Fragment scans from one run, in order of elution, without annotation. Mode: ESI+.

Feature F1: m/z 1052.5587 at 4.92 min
MZ <- c(217.1373, 227.1067, 245.1316, 247.1484, 316.1709, 318.1865, 326.1768, 415.2413, 471.2321, 473.2465, 491.2582, 492.2616, 534.3158, 562.3114, 570.3015, 735.3816, 736.3850, 788.4082, 806.4189, 807.4234, 887.4789, 1052.5591)
i <- c(120, 256, 132, 87, 88, 106, 337, 92, 161, 88, 999, 265, 93, 159, 182, 839, 382, 84, 237, 111, 149, 657)

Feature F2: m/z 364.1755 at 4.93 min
MZ <- c(72.0829, 103.0556, 120.0832, 121.0866, 171.0831, 221.1007, 222.1043, 228.1030, 235.0972, 262.1290, 285.1336, 317.1476, 326.1504, 326.6517, 349.1512)
i <- c(41, 144, 999, 99, 38, 34, 32, 34, 33, 52, 43, 37, 269, 94, 32)

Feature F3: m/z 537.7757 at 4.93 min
MZ <- c(86.0995, 120.0833, 121.0868, 129.1049, 136.0780, 166.0888, 173.1311, 199.1855, 217.1374, 219.1531, 227.1083, 233.1684, 234.1721, 245.1308, 247.1460, 261.1649, 279.1720, 374.2523, 465.2207, 472.2205, 513.2375, 536.2568)
i <- c(125, 999, 119, 54, 73, 120, 41, 63, 50, 261, 71, 387, 78, 42, 138, 227, 95, 35, 45, 35, 58, 77)

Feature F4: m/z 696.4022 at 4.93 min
MZ <- c(86.0991, 120.0840, 129.1055, 173.1307, 200.1427, 201.1275, 217.1378, 228.1378, 245.1179, 246.1218, 300.1967, 308.2024, 342.1867, 409.2498, 427.2784, 455.2740, 472.3003, 537.3118, 583.3325, 584.3338, 638.3600, 639.3648)
i <- c(140, 158, 136, 147, 557, 219, 222, 141, 999, 131, 114, 113, 312, 111, 118, 220, 119, 120, 441, 150, 251, 115)

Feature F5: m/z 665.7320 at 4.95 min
MZ <- c(70.0683, 86.0993, 101.0738, 118.0889, 136.0783, 169.1359, 183.1525, 197.1322, 211.1481, 217.1371, 230.1167, 231.1741, 241.0878, 249.1643, 250.1667, 258.1134, 277.1588, 292.1337, 405.2199, 406.2242, 421.1800, 534.2652)
i <- c(223, 606, 286, 127, 999, 316, 304, 288, 197, 127, 221, 525, 149, 774, 134, 437, 344, 284, 493, 136, 217, 362)

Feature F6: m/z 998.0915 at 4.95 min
MZ <- c(101.0736, 136.0780, 211.1483, 231.1751, 249.1643, 258.1127, 277.1602, 292.1340, 405.2195, 406.2225, 421.1787, 441.3144, 534.2639, 535.2689, 730.3870, 730.9625, 731.4650, 843.4717, 882.5069, 883.0098, 939.5518, 998.0897)
i <- c(151, 122, 133, 121, 255, 381, 203, 115, 545, 146, 136, 300, 519, 154, 150, 164, 131, 175, 150, 144, 120, 999)

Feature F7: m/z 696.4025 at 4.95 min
MZ <- c(70.0679, 86.0990, 120.0831, 129.1050, 136.0788, 173.1317, 200.1425, 201.1266, 217.1371, 226.1223, 227.1071, 245.1177, 300.1991, 340.1689, 342.1884, 427.2789, 455.2736, 472.3010, 583.3311, 584.3339, 620.3511, 638.3613)
i <- c(138, 169, 198, 178, 145, 188, 494, 217, 220, 134, 186, 999, 129, 130, 395, 167, 274, 164, 454, 229, 137, 283)

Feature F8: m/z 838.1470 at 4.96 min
MZ <- c(226.1224, 245.1174, 246.1209, 296.2003, 340.1664, 342.1874, 427.2783, 453.2524, 455.2720, 472.2985, 537.3079, 555.3384, 583.3315, 584.3342, 620.3487, 635.3571, 638.3582, 653.3702, 654.3746, 827.4393, 828.4427, 834.4830)
i <- c(117, 999, 106, 75, 208, 168, 67, 184, 162, 86, 79, 59, 369, 139, 58, 78, 116, 196, 55, 176, 85, 83)

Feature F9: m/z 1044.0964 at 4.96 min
MZ <- c(245.1176, 246.1205, 296.2025, 308.2014, 326.2101, 342.1849, 355.1671, 373.1789, 455.2713, 472.2984, 555.3398, 583.3319, 584.3342, 638.3597, 762.0920, 762.4250, 827.4406, 828.4438, 829.4470, 865.4847, 1032.6207, 1033.6229)
i <- c(999, 132, 102, 67, 66, 105, 83, 99, 148, 83, 65, 525, 161, 162, 72, 72, 465, 250, 70, 82, 127, 82)

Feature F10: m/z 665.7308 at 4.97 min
MZ <- c(70.0687, 86.0996, 101.0731, 120.0837, 129.1054, 136.0785, 155.0847, 169.1376, 183.1523, 199.1096, 211.1485, 217.1364, 226.1216, 227.1071, 230.1187, 231.1741, 249.1628, 340.1671, 342.1884, 405.2169, 583.3331, 638.3571)
i <- c(345, 473, 327, 304, 599, 999, 248, 342, 400, 297, 279, 387, 398, 351, 250, 437, 392, 325, 345, 244, 464, 252)

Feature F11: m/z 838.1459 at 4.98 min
MZ <- c(197.1324, 217.1354, 226.1211, 245.1180, 246.1219, 296.2023, 340.1678, 342.1861, 425.2615, 427.2783, 453.2528, 455.2735, 472.2983, 537.3137, 555.3356, 583.3333, 584.3375, 638.3615, 653.3690, 654.3754, 827.4418, 834.4828)
i <- c(80, 63, 126, 999, 151, 97, 196, 185, 75, 64, 133, 157, 68, 59, 69, 404, 152, 162, 201, 74, 145, 83)

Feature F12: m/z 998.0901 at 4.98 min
MZ <- c(101.0732, 120.0835, 129.1058, 136.0785, 197.1332, 211.1471, 226.1221, 245.1177, 258.1115, 261.1286, 278.1556, 296.1659, 296.2025, 395.2356, 405.2224, 534.2669, 583.3309, 875.4933, 875.7492, 875.9966, 876.2507, 998.0841)
i <- c(305, 999, 367, 285, 242, 263, 353, 251, 252, 247, 313, 324, 271, 247, 339, 420, 310, 321, 321, 504, 289, 579)

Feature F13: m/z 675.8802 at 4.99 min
MZ <- c(70.0687, 86.0993, 110.0738, 115.0891, 129.1045, 136.0781, 157.1367, 185.1319, 198.1269, 223.1596, 226.1227, 226.1576, 233.1319, 256.1492, 261.1285, 284.1435, 361.2044, 376.1967, 389.1875, 405.7378, 411.7346, 642.4400)
i <- c(199, 459, 456, 222, 999, 675, 843, 233, 243, 442, 725, 268, 264, 210, 255, 272, 234, 292, 343, 266, 266, 238)

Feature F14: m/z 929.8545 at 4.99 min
MZ <- c(169.1363, 173.1319, 197.1325, 201.1264, 215.1434, 217.1374, 245.1319, 284.1764, 296.2014, 300.1983, 340.1705, 341.1871, 342.1885, 453.2534, 463.2641, 537.3113, 583.3326, 638.3623, 850.1447, 850.4781, 850.8100, 852.4960)
i <- c(305, 448, 384, 860, 999, 269, 333, 263, 527, 877, 535, 301, 358, 296, 280, 390, 486, 673, 301, 476, 363, 323)

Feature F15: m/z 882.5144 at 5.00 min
MZ <- c(197.1327, 199.1117, 227.1067, 230.1181, 296.2027, 298.1810, 326.1769, 331.1667, 342.1867, 395.2718, 455.2746, 457.2734, 458.2769, 527.2933, 583.3341, 584.3364, 608.3502, 626.3609, 707.4194, 708.4210, 725.4304, 726.4369)
i <- c(250, 250, 763, 482, 501, 202, 555, 398, 187, 301, 268, 937, 209, 172, 909, 383, 175, 389, 413, 220, 999, 400)

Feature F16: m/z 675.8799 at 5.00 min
MZ <- c(70.0679, 86.0993, 110.0742, 115.0903, 129.1049, 136.0784, 157.1370, 185.1320, 198.1267, 223.1599, 226.1230, 226.1594, 233.1348, 251.1551, 284.1454, 376.1971, 389.1890, 401.2947, 405.7357, 411.7344, 514.3816, 642.4399)
i <- c(198, 497, 509, 208, 999, 658, 766, 201, 193, 514, 516, 222, 177, 275, 217, 324, 267, 183, 319, 296, 180, 274)

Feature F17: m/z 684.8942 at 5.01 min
MZ <- c(86.1001, 129.1054, 136.0780, 150.0617, 183.1517, 185.1679, 199.1118, 201.1296, 213.1636, 217.1367, 227.1068, 245.1332, 249.1317, 284.1779, 326.1760, 342.1884, 358.2202, 455.2742, 472.2989, 475.2312, 583.3336, 584.3353)
i <- c(256, 244, 225, 380, 220, 632, 390, 212, 999, 336, 778, 234, 208, 213, 308, 423, 192, 449, 224, 242, 868, 274)

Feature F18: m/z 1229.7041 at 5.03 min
MZ <- c(231.1747, 441.3145, 530.3024, 615.8799, 643.3872, 681.9191, 682.4205, 730.9637, 731.4666, 839.5117, 936.5192, 974.2167, 974.5511, 1011.9121, 1094.6851, 1151.6416, 1151.7090, 1151.9679, 1152.3030, 1152.6381, 1152.7085, 1229.7051)
i <- c(545, 819, 566, 351, 692, 735, 476, 999, 802, 418, 380, 527, 479, 448, 458, 526, 936, 844, 916, 508, 574, 464)

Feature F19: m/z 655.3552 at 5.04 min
MZ <- c(72.0840, 120.0832, 169.1010, 192.1060, 199.1110, 204.1379, 217.1373, 220.1009, 227.1068, 245.1328, 298.1795, 319.1710, 320.1747, 326.1777, 351.2094, 374.1768, 445.2536, 450.2779, 460.7545, 461.2572, 471.2360, 473.2496)
i <- c(157, 333, 157, 607, 169, 264, 541, 566, 739, 354, 128, 999, 172, 594, 334, 131, 135, 209, 133, 140, 163, 209)

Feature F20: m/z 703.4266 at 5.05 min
MZ <- c(70.0687, 86.0994, 136.0782, 169.1371, 181.1007, 183.1526, 197.1306, 199.1834, 211.1484, 227.1793, 228.1837, 231.1744, 258.1127, 292.1340, 390.2458, 405.2219, 407.2710, 421.1790, 518.3066, 534.2650, 647.3499, 648.3522)
i <- c(189, 714, 999, 258, 312, 241, 220, 707, 209, 798, 136, 758, 314, 752, 223, 175, 153, 445, 240, 159, 456, 150)

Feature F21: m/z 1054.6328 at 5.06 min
MZ <- c(136.0783, 199.1839, 211.1482, 227.1796, 258.1126, 292.1341, 390.2460, 405.2202, 421.1789, 441.3147, 518.3049, 534.2634, 619.3546, 647.3486, 648.3525, 843.4736, 939.0503, 939.5511, 956.5573, 995.5903, 996.0942, 1054.6328)
i <- c(248, 150, 107, 321, 146, 345, 162, 106, 288, 280, 222, 151, 123, 599, 212, 105, 131, 129, 145, 105, 113, 999)

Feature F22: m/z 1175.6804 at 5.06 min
MZ <- c(136.0782, 231.1748, 315.2074, 428.2933, 441.3143, 615.8812, 730.9645, 731.4642, 731.9662, 815.8008, 864.8226, 865.1553, 902.5163, 902.8480, 940.2130, 1079.9342, 1080.2684, 1080.6013, 1080.9351, 1094.6895, 1151.7059, 1152.7090)
i <- c(459, 578, 403, 653, 867, 447, 999, 751, 397, 507, 544, 385, 650, 449, 390, 401, 832, 772, 559, 483, 961, 654)

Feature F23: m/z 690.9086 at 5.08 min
MZ <- c(86.0990, 136.0780, 137.0814, 193.1008, 221.0967, 243.1365, 249.1639, 250.1663, 258.1147, 277.1600, 278.1638, 288.2072, 334.1813, 335.1845, 371.1981, 401.2937, 469.2505, 514.3786, 642.4397, 643.4392, 690.9081)
i <- c(88, 999, 93, 65, 53, 40, 571, 99, 35, 237, 45, 77, 245, 64, 71, 70, 59, 62, 109, 36, 35)

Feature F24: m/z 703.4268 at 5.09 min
MZ <- c(86.0997, 104.0554, 120.0830, 136.0786, 166.0897, 181.0996, 199.1110, 199.1847, 219.1537, 227.1073, 227.1799, 231.1751, 247.1475, 258.1112, 292.1335, 326.1761, 342.1869, 405.2213, 455.2714, 583.3315, 647.3496, 701.8979)
i <- c(539, 286, 529, 884, 307, 365, 400, 668, 389, 544, 586, 725, 322, 299, 719, 343, 441, 297, 419, 999, 398, 276)

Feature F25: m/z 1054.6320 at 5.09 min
MZ <- c(120.0822, 136.0789, 199.1819, 211.1489, 226.1226, 227.1779, 258.1136, 292.1335, 326.1787, 405.2199, 421.1778, 441.3150, 491.2628, 518.3068, 527.2868, 534.2637, 619.3568, 647.3508, 648.3511, 735.3888, 1052.5627, 1054.6306)
i <- c(257, 454, 252, 200, 209, 493, 274, 620, 254, 265, 415, 332, 328, 289, 195, 260, 210, 664, 284, 311, 404, 999)

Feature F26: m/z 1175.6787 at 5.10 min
MZ <- c(136.0778, 169.1363, 231.1749, 292.1347, 341.1875, 421.1790, 428.2925, 441.3134, 615.8795, 730.9622, 731.4616, 815.4695, 815.7996, 816.1330, 864.8191, 902.1842, 902.5154, 1080.2656, 1080.6023, 1094.6848, 1151.7068, 1152.7122)
i <- c(394, 444, 746, 495, 460, 392, 663, 891, 377, 999, 836, 410, 450, 445, 382, 448, 472, 682, 543, 465, 920, 537)

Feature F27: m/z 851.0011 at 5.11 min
MZ <- c(86.0991, 169.1365, 183.1525, 197.1317, 211.1481, 231.1741, 324.2340, 338.1398, 339.1435, 409.2148, 410.2172, 437.2099, 438.2126, 441.3133, 550.2949, 551.2990, 607.3170, 630.8485, 631.3518, 679.3760, 711.4041, 735.9199)
i <- c(160, 582, 247, 164, 290, 537, 158, 543, 107, 561, 150, 999, 228, 384, 361, 116, 163, 107, 107, 103, 114, 92)

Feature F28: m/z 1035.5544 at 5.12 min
MZ <- c(120.0833, 187.1101, 212.1429, 226.1210, 295.1473, 296.1674, 323.1770, 382.2131, 392.1980, 393.1989, 395.2364, 410.2102, 491.2672, 509.2806, 526.2772, 543.3199, 640.3756, 641.3773, 673.3438, 787.4434, 922.4702, 942.8367)
i <- c(264, 114, 120, 160, 117, 147, 409, 135, 698, 152, 239, 439, 322, 132, 177, 148, 999, 374, 151, 121, 145, 123)

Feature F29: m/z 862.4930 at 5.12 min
MZ <- c(86.0992, 169.1366, 183.1533, 197.1317, 200.1439, 211.1475, 231.1742, 338.1400, 409.2137, 437.2089, 438.2134, 441.3128, 473.2845, 550.2947, 638.3608, 661.8349, 741.9556, 742.4569, 791.0860, 812.4562, 812.9630, 862.4934)
i <- c(31, 91, 51, 35, 60, 45, 88, 79, 96, 149, 38, 48, 31, 61, 29, 45, 40, 27, 28, 35, 36, 999)

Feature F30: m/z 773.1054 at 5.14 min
MZ <- c(120.0834, 150.0607, 199.1109, 200.1429, 227.1060, 228.1381, 245.1332, 249.1309, 308.2018, 326.1766, 342.1870, 368.2106, 409.2493, 427.2767, 455.2716, 467.2804, 472.2994, 475.2299, 583.3325, 584.3348, 620.3489, 638.3606)
i <- c(162, 286, 298, 999, 708, 378, 192, 245, 147, 277, 361, 142, 161, 157, 367, 153, 201, 449, 923, 360, 168, 412)

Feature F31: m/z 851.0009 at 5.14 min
MZ <- c(86.0996, 169.1364, 173.1317, 183.1523, 197.1313, 200.1433, 211.1474, 227.1065, 228.1375, 231.1748, 326.1743, 338.1403, 341.1867, 342.1867, 409.2152, 437.2092, 438.2112, 441.3145, 550.2950, 583.3342, 638.3560, 809.4258)
i <- c(310, 679, 205, 283, 174, 552, 465, 230, 191, 556, 206, 770, 261, 229, 609, 999, 289, 433, 377, 489, 250, 196)

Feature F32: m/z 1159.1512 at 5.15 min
MZ <- c(227.1067, 249.1313, 326.1761, 327.1783, 340.1660, 342.1863, 455.2722, 475.2293, 476.2333, 477.2313, 583.3310, 584.3344, 603.2876, 638.3594, 809.4302, 865.4885, 908.5029, 1032.6204, 1033.6262, 1057.5510, 1058.5531, 1059.5548)
i <- c(355, 74, 329, 67, 61, 76, 97, 999, 212, 67, 373, 134, 112, 148, 61, 127, 67, 162, 98, 563, 350, 123)

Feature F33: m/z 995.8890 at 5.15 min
MZ <- c(197.1318, 226.1231, 227.1074, 296.2014, 326.1771, 340.1682, 453.2513, 455.2694, 514.2413, 540.2853, 583.3334, 584.3312, 585.3310, 635.3604, 636.3546, 638.3607, 653.3726, 654.3731, 718.3511, 834.4821, 908.4990, 933.5513)
i <- c(192, 271, 290, 314, 306, 376, 536, 214, 174, 179, 728, 265, 172, 300, 233, 425, 999, 354, 186, 157, 183, 277)

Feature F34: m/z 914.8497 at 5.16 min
MZ <- c(197.1318, 199.1113, 226.1217, 227.1069, 249.1311, 296.2018, 326.1766, 340.1676, 342.1867, 453.2534, 454.2528, 455.2724, 475.2299, 476.2323, 540.2861, 583.3322, 584.3345, 635.3604, 638.3588, 653.3710, 654.3730, 809.4286)
i <- c(212, 222, 247, 743, 273, 205, 526, 471, 285, 566, 173, 367, 964, 250, 177, 999, 303, 223, 354, 785, 254, 214)

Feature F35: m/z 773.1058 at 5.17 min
MZ <- c(120.0837, 136.0771, 150.0615, 169.1369, 197.1325, 199.1116, 200.1432, 201.1456, 227.1063, 228.1372, 245.1326, 249.1304, 326.1767, 342.1858, 455.2717, 472.2980, 475.2292, 486.2822, 537.3126, 583.3329, 584.3355, 638.3599)
i <- c(240, 222, 293, 203, 194, 351, 935, 176, 639, 330, 243, 337, 297, 370, 430, 216, 454, 196, 189, 999, 438, 512)

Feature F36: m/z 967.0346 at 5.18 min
MZ <- c(136.0785, 169.1366, 197.1318, 199.1118, 217.1373, 227.1071, 231.1748, 235.1475, 249.1292, 263.1428, 296.2020, 308.2023, 326.1771, 340.1678, 342.1870, 455.2714, 475.2283, 476.2334, 537.3102, 583.3327, 584.3345, 638.3597)
i <- c(388, 370, 317, 239, 380, 739, 246, 282, 230, 273, 334, 229, 490, 244, 275, 428, 835, 231, 241, 999, 323, 389)

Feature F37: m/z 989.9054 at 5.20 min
MZ <- c(136.0788, 197.1308, 213.1621, 227.1062, 249.1314, 263.1432, 296.2028, 326.1785, 340.1669, 342.1857, 395.2704, 409.2514, 453.2530, 455.2704, 475.2304, 583.3322, 584.3355, 638.3590, 653.3729, 654.3782, 908.4982, 933.5535)
i <- c(259, 299, 224, 471, 236, 230, 454, 466, 441, 287, 252, 214, 372, 391, 581, 999, 340, 496, 841, 249, 266, 255)

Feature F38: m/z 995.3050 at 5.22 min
MZ <- c(136.0782, 185.1683, 197.1319, 199.1115, 213.1630, 227.1063, 249.1306, 296.2018, 326.1764, 342.1869, 455.2715, 475.2297, 476.2338, 537.3116, 583.3321, 584.3359, 620.3487, 638.3597, 809.4303, 908.5012, 944.5193, 945.0223)
i <- c(195, 201, 222, 215, 333, 681, 227, 293, 444, 300, 361, 936, 233, 200, 999, 382, 204, 437, 195, 229, 298, 288)

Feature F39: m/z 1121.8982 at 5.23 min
MZ <- c(120.0834, 136.0787, 169.1366, 185.1693, 197.1317, 211.1480, 213.1629, 231.1740, 233.1686, 258.1131, 261.1643, 292.1344, 310.2162, 374.2501, 405.2199, 421.1791, 441.3144, 665.3760, 730.9630, 731.4629, 794.4212, 1094.6866)
i <- c(385, 408, 389, 310, 393, 329, 347, 424, 297, 323, 999, 564, 488, 881, 336, 526, 988, 346, 630, 482, 888, 474)

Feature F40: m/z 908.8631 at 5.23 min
MZ <- c(199.1119, 226.1217, 227.1063, 231.1738, 296.2016, 326.1763, 340.1678, 342.1871, 425.2596, 453.2554, 455.2700, 457.2732, 458.2748, 540.2844, 545.8067, 583.3326, 584.3359, 635.3622, 638.3592, 653.3698, 654.3736, 809.4281)
i <- c(206, 226, 754, 239, 218, 461, 430, 262, 178, 545, 337, 899, 258, 197, 168, 999, 371, 211, 319, 701, 279, 229)

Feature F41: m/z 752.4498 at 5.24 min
MZ <- c(70.0684, 86.0992, 120.0834, 136.0779, 169.1370, 183.1529, 211.1476, 231.1743, 233.1686, 234.1718, 249.1643, 258.1126, 261.1642, 262.1669, 292.1340, 374.2501, 375.2526, 405.2209, 421.1789, 537.3157, 665.3761, 711.4039)
i <- c(96, 363, 277, 206, 122, 147, 122, 574, 667, 114, 131, 157, 999, 185, 239, 466, 117, 171, 163, 100, 102, 149)

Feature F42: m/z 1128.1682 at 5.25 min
MZ <- c(233.1686, 258.1129, 261.1639, 262.1670, 292.1340, 374.2501, 375.2535, 405.2192, 421.1789, 441.3141, 509.3197, 534.2634, 537.3151, 665.3755, 794.4193, 795.4221, 1012.5847, 1013.0865, 1069.6276, 1094.6846, 1103.6263, 1128.1676)
i <- c(160, 77, 435, 74, 112, 395, 89, 109, 136, 237, 89, 78, 129, 157, 397, 181, 85, 108, 85, 86, 89, 999)

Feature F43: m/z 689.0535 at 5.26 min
MZ <- c(86.0990, 136.0782, 142.0892, 187.1111, 188.1136, 215.1062, 271.1823, 288.2069, 359.7050, 371.2004, 401.2952, 402.2118, 469.7473, 470.2462, 483.7434, 514.3781, 617.3525, 617.6843, 618.0215, 618.3519, 642.4375, 643.4432)
i <- c(102, 269, 102, 999, 75, 97, 72, 117, 62, 52, 163, 57, 104, 110, 74, 138, 122, 124, 81, 52, 212, 83)

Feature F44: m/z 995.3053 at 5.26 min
MZ <- c(136.0786, 169.1368, 173.1320, 197.1322, 213.1636, 227.1066, 234.1119, 263.1439, 296.2019, 308.2028, 326.1765, 340.1675, 342.1865, 453.2514, 455.2724, 475.2296, 537.3129, 583.3323, 584.3355, 638.3605, 944.5215, 945.0204)
i <- c(271, 230, 242, 328, 334, 705, 239, 245, 356, 240, 534, 279, 328, 228, 327, 873, 235, 999, 368, 389, 233, 261)

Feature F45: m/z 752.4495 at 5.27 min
MZ <- c(70.0685, 86.0991, 120.0834, 136.0786, 169.1365, 183.1526, 197.1318, 211.1480, 231.1739, 233.1689, 234.1722, 249.1635, 258.1123, 261.1639, 262.1669, 292.1333, 374.2497, 375.2519, 405.2202, 421.1792, 537.3153, 711.4036)
i <- c(97, 440, 341, 236, 140, 145, 94, 154, 583, 683, 118, 143, 148, 999, 161, 260, 436, 111, 142, 178, 107, 153)

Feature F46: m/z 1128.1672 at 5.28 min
MZ <- c(233.1692, 258.1125, 261.1639, 262.1677, 292.1337, 374.2499, 375.2524, 405.2195, 421.1784, 441.3139, 442.3154, 509.3185, 534.2637, 537.3134, 665.3758, 666.3741, 681.3347, 794.4186, 795.4219, 1013.0870, 1094.6866, 1128.1667)
i <- c(274, 139, 742, 136, 199, 660, 157, 167, 221, 361, 107, 134, 130, 189, 201, 109, 118, 511, 240, 105, 117, 999)

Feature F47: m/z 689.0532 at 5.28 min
MZ <- c(86.0985, 136.0778, 142.0880, 169.1386, 187.1115, 215.1071, 240.1025, 271.1811, 288.2079, 401.2941, 453.2098, 469.7487, 470.2409, 483.7411, 514.3749, 515.3828, 526.2877, 617.3504, 617.6863, 618.0261, 642.4366, 643.4451)
i <- c(123, 515, 110, 97, 999, 157, 77, 90, 94, 134, 74, 109, 95, 100, 149, 100, 76, 139, 120, 96, 251, 92)

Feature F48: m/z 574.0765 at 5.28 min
MZ <- c(70.0669, 84.0837, 86.0993, 110.0737, 115.0890, 120.0829, 129.1050, 136.0783, 157.1360, 173.1319, 198.1268, 226.1219, 226.1588, 233.1333, 233.1684, 239.1522, 256.1486, 261.1264, 284.1435, 389.1888, 405.7359, 550.3420)
i <- c(200, 261, 445, 214, 188, 196, 999, 777, 671, 169, 152, 638, 217, 290, 166, 174, 181, 153, 302, 254, 208, 232)

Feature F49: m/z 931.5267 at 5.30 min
MZ <- c(86.0989, 136.0782, 143.1202, 169.1362, 171.1154, 197.1321, 211.1472, 231.1742, 233.1326, 245.1175, 261.1276, 292.1337, 441.3142, 613.8112, 649.3309, 649.8312, 722.8666, 723.3669, 734.3824, 779.4069, 779.9084, 835.9503)
i <- c(449, 600, 866, 432, 434, 441, 359, 949, 661, 578, 498, 368, 369, 458, 999, 691, 493, 420, 351, 523, 521, 370)

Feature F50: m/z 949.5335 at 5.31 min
MZ <- c(197.1325, 201.1266, 226.1219, 245.1175, 246.1205, 296.2027, 300.1967, 340.1660, 342.1866, 365.2249, 453.2535, 455.2717, 463.2625, 472.2989, 537.3125, 555.3356, 583.3324, 584.3350, 638.3591, 827.4399, 828.4443, 933.5522)
i <- c(61, 122, 73, 999, 103, 70, 183, 165, 131, 65, 107, 128, 71, 59, 58, 67, 374, 134, 125, 225, 85, 60)

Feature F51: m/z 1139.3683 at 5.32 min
MZ <- c(120.0824, 173.1312, 187.1468, 201.1268, 219.1373, 323.1768, 332.2250, 382.2135, 392.1985, 393.2019, 395.2352, 410.2093, 491.2654, 492.2689, 509.2788, 526.2792, 622.3650, 640.3760, 641.3801, 673.3508, 840.4903, 841.4963)
i <- c(305, 292, 372, 425, 285, 620, 221, 181, 999, 228, 275, 773, 699, 269, 325, 264, 266, 652, 256, 229, 575, 262)

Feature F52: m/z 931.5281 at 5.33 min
MZ <- c(86.0992, 120.0830, 136.0784, 143.1206, 169.1363, 171.1168, 197.1322, 211.1473, 231.1742, 233.1324, 245.1174, 261.1286, 292.1344, 583.3305, 613.8110, 649.3301, 649.8373, 722.8654, 734.3807, 779.4094, 779.9096, 836.4525)
i <- c(511, 384, 672, 933, 556, 374, 429, 368, 939, 707, 999, 495, 427, 352, 540, 778, 545, 470, 360, 455, 494, 384)

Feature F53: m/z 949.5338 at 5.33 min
MZ <- c(120.0836, 201.1261, 226.1232, 245.1174, 246.1208, 296.2017, 300.1965, 308.2022, 340.1676, 342.1865, 365.2256, 453.2527, 455.2737, 463.2624, 472.3020, 537.3121, 583.3338, 584.3330, 638.3588, 827.4399, 828.4426, 933.5504)
i <- c(72, 139, 87, 999, 129, 67, 253, 67, 193, 117, 74, 137, 146, 72, 82, 70, 406, 136, 111, 215, 83, 66)

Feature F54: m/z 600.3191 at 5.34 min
MZ <- c(86.1001, 120.0839, 121.0858, 129.1041, 136.0806, 157.1354, 166.0899, 191.1187, 199.1140, 217.1375, 219.1528, 226.1235, 227.1086, 245.1322, 247.1521, 256.1539, 284.1446, 313.1612, 326.1766, 471.2295, 473.2502, 550.3439)
i <- c(135, 999, 126, 157, 92, 86, 267, 89, 85, 167, 277, 113, 262, 114, 113, 71, 68, 123, 173, 114, 96, 62)

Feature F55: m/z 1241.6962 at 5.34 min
MZ <- c(245.1187, 326.1765, 441.3138, 475.2263, 583.3315, 638.3571, 649.3290, 649.8345, 730.9621, 734.3892, 734.8826, 808.4180, 827.4459, 864.4609, 864.9525, 921.0078, 1032.6249, 1094.6881, 1131.0852, 1131.5896, 1151.7086, 1152.7162)
i <- c(999, 226, 404, 317, 638, 267, 371, 240, 367, 215, 320, 256, 313, 389, 279, 247, 238, 240, 276, 340, 432, 289)

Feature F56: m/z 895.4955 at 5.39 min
MZ <- c(199.1113, 217.1375, 226.1225, 227.1061, 245.1318, 265.1595, 326.1764, 355.1658, 454.2365, 471.2303, 491.2574, 492.2596, 525.2734, 567.3221, 624.3458, 641.3404, 735.3819, 736.3860, 737.4285, 806.4186, 807.4196, 884.5011)
i <- c(201, 147, 283, 873, 189, 225, 592, 533, 509, 254, 999, 301, 156, 207, 312, 158, 394, 178, 244, 585, 275, 294)

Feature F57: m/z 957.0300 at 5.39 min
MZ <- c(86.1001, 120.0839, 173.1314, 199.1113, 226.1222, 227.1055, 249.1292, 326.1760, 337.2294, 340.1663, 342.1846, 453.2517, 455.2744, 475.2291, 476.2319, 583.3335, 584.3378, 638.3594, 809.4233, 867.9753, 868.4752, 933.5470)
i <- c(343, 341, 405, 291, 418, 847, 300, 610, 288, 867, 410, 376, 410, 910, 303, 999, 309, 429, 318, 325, 298, 397)

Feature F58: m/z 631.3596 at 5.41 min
MZ <- c(86.0986, 102.0569, 120.0826, 132.1039, 136.0782, 143.1205, 171.1167, 197.1322, 226.1219, 240.1017, 242.1541, 243.1386, 354.1715, 355.1652, 362.2183, 372.1797, 528.8017, 529.3074, 596.3386, 596.8394, 610.3336, 610.8399)
i <- c(450, 206, 166, 383, 862, 999, 165, 212, 312, 164, 539, 699, 173, 304, 170, 179, 370, 204, 162, 208, 353, 198)

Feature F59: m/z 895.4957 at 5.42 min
MZ <- c(120.0833, 199.1093, 217.1359, 226.1241, 227.1066, 245.1320, 265.1590, 326.1770, 327.1749, 355.1690, 454.2373, 455.2375, 471.2354, 491.2566, 492.2614, 567.3245, 624.3414, 735.3822, 737.4282, 806.4208, 807.4259, 884.4986)
i <- c(309, 285, 253, 403, 999, 253, 265, 633, 199, 577, 679, 186, 229, 904, 277, 272, 378, 457, 242, 485, 199, 310)

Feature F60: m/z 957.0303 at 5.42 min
MZ <- c(86.0994, 120.0824, 173.1317, 187.1476, 199.1123, 201.1304, 217.1368, 226.1220, 226.1573, 227.1065, 233.1013, 245.1318, 249.1302, 326.1764, 340.1674, 342.1852, 392.1990, 475.2274, 583.3312, 584.3380, 638.3583, 933.5508)
i <- c(315, 606, 445, 342, 324, 294, 517, 331, 321, 691, 407, 384, 352, 609, 595, 356, 319, 869, 999, 378, 525, 341)

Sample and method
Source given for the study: food metagenome
Instrument: maXis
Method: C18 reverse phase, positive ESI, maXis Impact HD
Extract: ethanol-water
Material: food
Project: GFOP - Food - Plate1-26;28
